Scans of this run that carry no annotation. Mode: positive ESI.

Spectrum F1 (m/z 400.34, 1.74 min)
49.06[0.06]|73.03[0.19]|73.11[0.06]|76.05[0.12]|76.07[0.06]|77.38[0.06]|83.09[0.29]|83.14[0.06]|84.34[0.08]|85.03[1.00]|85.05[0.30]|85.09[0.12]|101.74[0.06]|102.96[0.06]|105.23[0.06]|115.38[0.06]|116.41[0.08]|116.86[0.06]|140.59[0.06]|174.29[0.15]|178.15[0.07]|229.96[0.07]|231.66[0.10]|256.78[0.06]|308.19[0.07]|315.30[0.07]|327.82[0.06]|387.69[0.06]

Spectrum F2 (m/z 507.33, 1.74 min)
73.83[0.04]|74.12[0.15]|85.52[0.04]|97.03[0.21]|98.86[0.04]|100.01[0.05]|104.84[0.04]|108.70[0.04]|111.04[0.15]|112.91[0.04]|148.24[0.04]|162.33[0.04]|175.05[0.05]|180.19[0.06]|244.45[0.04]|255.44[0.04]|262.79[0.05]|276.63[0.06]|278.45[0.04]|334.62[0.05]|335.12[0.04]|387.93[0.04]|396.14[0.04]|403.34[0.04]|435.24[0.14]|471.21[0.07]|477.92[0.04]|507.33[1.00]

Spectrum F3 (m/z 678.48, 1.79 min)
89.06[1.00]|89.11[0.17]|99.96[0.46]|121.00[0.15]|133.08[0.65]|135.76[0.16]|177.11[0.16]|179.15[0.16]|199.91[0.12]|215.19[0.19]|233.42[0.15]|291.24[0.26]|299.18[0.26]|317.62[0.29]|335.26[0.34]|353.23[0.13]|354.23[0.13]|356.16[0.12]|362.22[0.51]|362.28[0.15]|362.37[0.12]|491.24[0.19]|547.44[0.15]|564.74[0.14]|595.72[0.13]|661.44[0.20]|678.45[0.44]|678.49[0.32]

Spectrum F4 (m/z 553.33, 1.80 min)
40.47[0.08]|50.21[0.08]|51.67[0.06]|67.26[0.06]|90.36[0.08]|102.63[0.07]|109.99[0.06]|113.67[0.07]|169.34[0.09]|208.34[0.06]|216.24[0.06]|230.83[0.06]|235.70[0.06]|244.63[0.09]|250.17[0.17]|260.54[0.06]|264.52[0.07]|294.39[0.06]|297.57[0.09]|346.19[0.06]|405.85[0.06]|423.22[0.07]|458.55[0.07]|509.88[0.07]|510.46[0.07]|551.66[0.06]|553.33[1.00]|553.53[0.07]

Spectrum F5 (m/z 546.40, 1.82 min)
43.05[0.25]|45.04[0.22]|57.08[0.15]|67.01[0.17]|71.10[0.12]|87.04[0.18]|87.09[0.18]|89.06[1.00]|89.08[0.17]|103.03[0.09]|121.07[0.56]|121.11[0.09]|131.07[0.39]|133.09[0.15]|135.11[0.13]|165.09[0.37]|165.13[0.16]|177.11[0.45]|193.14[0.18]|195.13[0.29]|219.15[0.20]|247.21[0.22]|255.15[0.12]|289.26[0.10]|291.22[0.14]|291.24[0.10]|403.23[0.42]|529.37[0.31]

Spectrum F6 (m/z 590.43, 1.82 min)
45.03[0.42]|45.05[0.20]|57.07[0.23]|77.37[0.07]|85.10[0.35]|89.06[1.00]|121.06[0.11]|122.07[0.12]|133.09[0.35]|133.14[0.13]|147.08[0.24]|147.11[0.08]|151.14[0.12]|158.54[0.09]|163.10[0.20]|177.11[0.55]|177.15[0.11]|185.08[0.12]|191.12[0.09]|221.14[0.10]|264.75[0.13]|273.21[0.10]|291.24[0.49]|291.30[0.09]|317.25[0.08]|326.89[0.15]|573.40[0.20]|577.55[0.08]

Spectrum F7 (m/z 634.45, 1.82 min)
42.88[0.22]|57.07[0.49]|71.08[0.34]|71.11[0.09]|87.05[0.12]|89.05[0.34]|89.07[0.13]|131.07[0.14]|133.08[1.00]|133.23[0.09]|167.11[0.20]|168.11[0.09]|175.09[0.18]|196.24[0.14]|209.12[0.18]|209.31[0.09]|235.13[0.42]|246.67[0.09]|247.20[0.11]|273.22[0.17]|273.25[0.09]|291.23[0.18]|302.30[0.11]|335.26[0.21]|446.67[0.09]|602.03[0.12]|617.43[0.35]|634.42[0.17]

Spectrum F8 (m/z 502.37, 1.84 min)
40.72[0.14]|42.19[0.13]|45.03[0.30]|45.05[0.13]|58.88[0.10]|71.09[1.00]|72.30[0.10]|85.10[0.11]|87.05[0.28]|89.06[0.70]|115.72[0.09]|121.07[0.83]|121.10[0.25]|132.11[0.15]|133.08[0.58]|147.07[0.56]|163.11[0.12]|165.10[0.54]|165.13[0.10]|175.09[0.11]|201.82[0.10]|245.19[0.25]|247.20[0.27]|261.96[0.26]|271.16[0.30]|291.22[0.41]|291.30[0.10]|423.29[0.11]

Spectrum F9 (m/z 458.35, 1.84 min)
45.03[0.17]|45.21[0.11]|51.11[0.07]|51.25[0.09]|63.00[0.12]|63.22[0.08]|71.08[1.00]|71.11[0.13]|71.13[0.07]|77.03[0.09]|79.12[0.06]|89.06[0.13]|93.07[0.31]|121.07[0.33]|133.09[0.19]|133.12[0.07]|161.38[0.06]|165.10[0.19]|171.56[0.06]|214.05[0.06]|230.38[0.13]|235.18[0.07]|291.05[0.27]|301.77[0.09]|315.19[0.07]|376.82[0.11]|393.71[0.06]|434.77[0.06]

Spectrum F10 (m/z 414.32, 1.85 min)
45.03[0.92]|45.07[0.11]|46.89[0.15]|61.50[0.12]|71.09[0.27]|77.04[1.00]|77.09[0.15]|78.04[0.28]|85.10[0.54]|89.06[0.61]|92.95[0.14]|102.43[0.12]|115.96[0.12]|119.09[0.37]|119.12[0.28]|121.06[0.79]|121.18[0.11]|139.37[0.10]|141.10[0.21]|190.33[0.13]|229.81[0.10]|244.65[0.12]|261.49[0.10]|293.04[0.11]|332.26[0.11]|335.75[0.10]|343.24[0.11]|414.23[0.54]

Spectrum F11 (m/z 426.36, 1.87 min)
45.96[0.07]|57.07[0.21]|73.28[0.07]|80.07[0.09]|81.51[0.06]|85.03[1.00]|85.23[0.07]|105.11[0.06]|113.34[0.07]|120.04[0.14]|128.00[0.06]|136.67[0.10]|204.64[0.16]|206.48[0.07]|208.82[0.07]|219.14[0.12]|233.20[0.08]|244.52[0.05]|288.03[0.09]|339.09[0.07]|348.60[0.07]|359.83[0.05]|378.89[0.06]|383.53[0.07]|385.64[0.09]|416.12[0.07]|426.35[0.28]|426.42[0.06]

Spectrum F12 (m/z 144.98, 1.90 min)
44.32[0.08]|51.73[0.07]|62.93[1.00]|62.95[0.23]|62.99[0.06]|65.71[0.06]|67.36[0.06]|72.47[0.06]|75.58[0.07]|86.14[0.05]|91.44[0.06]|94.16[0.05]|110.07[0.05]|120.30[0.06]|125.38[0.08]|143.17[0.06]

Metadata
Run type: pooled QC
Method: Q-TOF, positive mode, MS/MS
Study: Metabolomics Workbench ST000339 - GNPS - Metabolites in peritoneal macrophages and bone marrow derived macrophages
Repository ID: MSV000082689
